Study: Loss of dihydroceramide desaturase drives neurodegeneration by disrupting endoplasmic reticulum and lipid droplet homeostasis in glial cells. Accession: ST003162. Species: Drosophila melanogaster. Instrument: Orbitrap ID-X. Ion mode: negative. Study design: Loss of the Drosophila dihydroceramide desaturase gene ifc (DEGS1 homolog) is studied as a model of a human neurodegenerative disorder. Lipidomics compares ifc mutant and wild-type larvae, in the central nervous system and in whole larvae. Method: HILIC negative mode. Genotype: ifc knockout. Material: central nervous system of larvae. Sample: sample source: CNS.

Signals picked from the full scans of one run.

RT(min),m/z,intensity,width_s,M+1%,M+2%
1.69,182.988,4.3e3,11,-,-
1.69,158.036,4.1e3,16,-,-
1.69,135.056,4.0e3,18,-,-
1.69,118.051,3.5e3,18,-,-
1.69,100.985,3.1e3,7,-,-
1.69,112.984,3.0e3,14,-,-
1.69,128.010,3.0e3,16,-,-
1.69,101.924,2.6e3,16,-,-
1.69,86.025,2.6e3,56,-,-
1.69,100.004,2.4e3,16,-,-
1.69,138.987,2.2e3,14,-,-
1.69,194.047,2.2e3,23,-,-
1.69,172.051,2.1e3,16,-,-
1.69,156.066,2.1e3,13,-,-
1.69,231.087,2.1e3,11,-,-
1.71,112.984,2.4e4,20,7,-
1.71,109.942,1.7e4,29,-,-
1.71,159.031,1.1e4,20,-,-
1.71,716.527,1.0e4,36,-,-
1.71,80.965,9.1e3,34,-,-
1.71,110.025,6.8e3,21,-,-
1.71,122.025,5.9e3,12,-,-
1.71,111.937,5.8e3,14,-,-
1.71,99.045,3.5e3,23,-,-
1.71,290.776,3.5e3,12,-,-
1.71,143.033,3.1e3,19,-,-
1.71,105.936,3.1e3,11,-,-
1.71,171.139,2.7e3,14,-,-
1.71,187.061,2.6e3,16,-,-
1.71,688.495,2.5e3,23,-,-
1.71,744.557,2.1e3,16,-,-
1.71,145.014,2.1e3,23,-,-
1.74,116.025,2.7e4,21,4,-
1.74,99.925,2.5e4,14,-,-
1.74,163.033,1.3e4,9,12,-
1.74,130.041,1.1e4,21,-,-
1.74,85.004,1.0e4,18,-,-
1.74,139.007,1.0e4,9,-,-
1.74,100.926,9.8e3,12,-,-
1.74,133.041,8.6e3,27,-,-
1.74,170.997,5.7e3,16,-,-
1.74,144.056,4.9e3,25,-,-
1.74,144.020,4.9e3,21,-,-
1.74,154.947,4.5e3,9,-,-
1.74,120.020,3.9e3,11,-,-
1.74,94.005,3.5e3,27,-,-
1.74,265.148,3.2e3,19,-,-
1.74,145.040,2.6e3,18,-,-
1.74,114.019,2.4e3,7,-,-
1.74,307.167,2.1e3,39,-,-
1.74,138.941,2.0e3,41,-,-
1.77,111.020,2.5e4,12,-,-
1.77,106.041,2.1e4,21,-,-
1.77,237.125,1.7e4,18,-,-
1.77,96.009,1.2e4,70,-,-
1.77,136.943,1.1e4,18,-,-
1.77,139.051,1.1e4,7,-,-
1.77,103.004,9.9e3,12,-,-
1.77,137.035,9.0e3,11,-,-
1.77,237.062,8.3e3,7,-,-
1.77,139.938,7.7e3,16,-,-
1.77,136.051,7.0e3,40,-,-
1.77,158.036,6.2e3,7,-,-
1.77,248.080,6.1e3,16,34,-
1.77,142.041,6.0e3,16,-,-
1.77,98.967,5.1e3,11,-,-
1.77,138.019,4.5e3,12,-,-
1.77,134.036,4.3e3,14,-,-
1.77,116.024,4.2e3,27,-,-
1.77,170.082,3.9e3,14,-,-
1.77,94.030,3.7e3,43,-,-
1.77,160.015,3.6e3,11,-,-
1.77,152.046,3.4e3,11,-,-
1.77,84.028,3.3e3,14,-,-
1.77,326.188,3.3e3,19,-,-
1.77,156.056,3.2e3,7,-,-
1.77,146.036,3.2e3,11,-,-
1.77,82.041,3.2e3,18,-,-
1.77,245.103,3.2e3,16,-,-
1.77,190.073,2.9e3,16,-,-
1.77,68.996,2.8e3,16,-,-
1.77,161.035,2.7e3,19,-,-
1.77,84.020,2.6e3,25,-,-
1.77,153.067,2.6e3,12,-,-
1.77,120.028,2.6e3,23,-,-
1.77,174.067,2.6e3,30,-,-
1.77,117.046,2.5e3,21,-,-
1.77,201.077,2.4e3,18,-,-
1.77,742.532,2.3e3,11,-,-
1.77,242.176,2.3e3,67,-,-
1.77,156.030,2.3e3,18,-,-
1.77,184.051,2.2e3,23,-,-
1.77,159.894,2.1e3,23,-,-
1.80,125.035,2.2e4,7,-,-
1.80,71.013,2.2e4,7,-,-
1.80,172.063,2.0e4,7,-,-
1.80,173.494,2.0e4,11,-,-
1.80,103.039,1.6e4,9,-,-
1.80,134.047,1.5e4,14,-,-
1.80,89.021,1.2e4,7,-,-
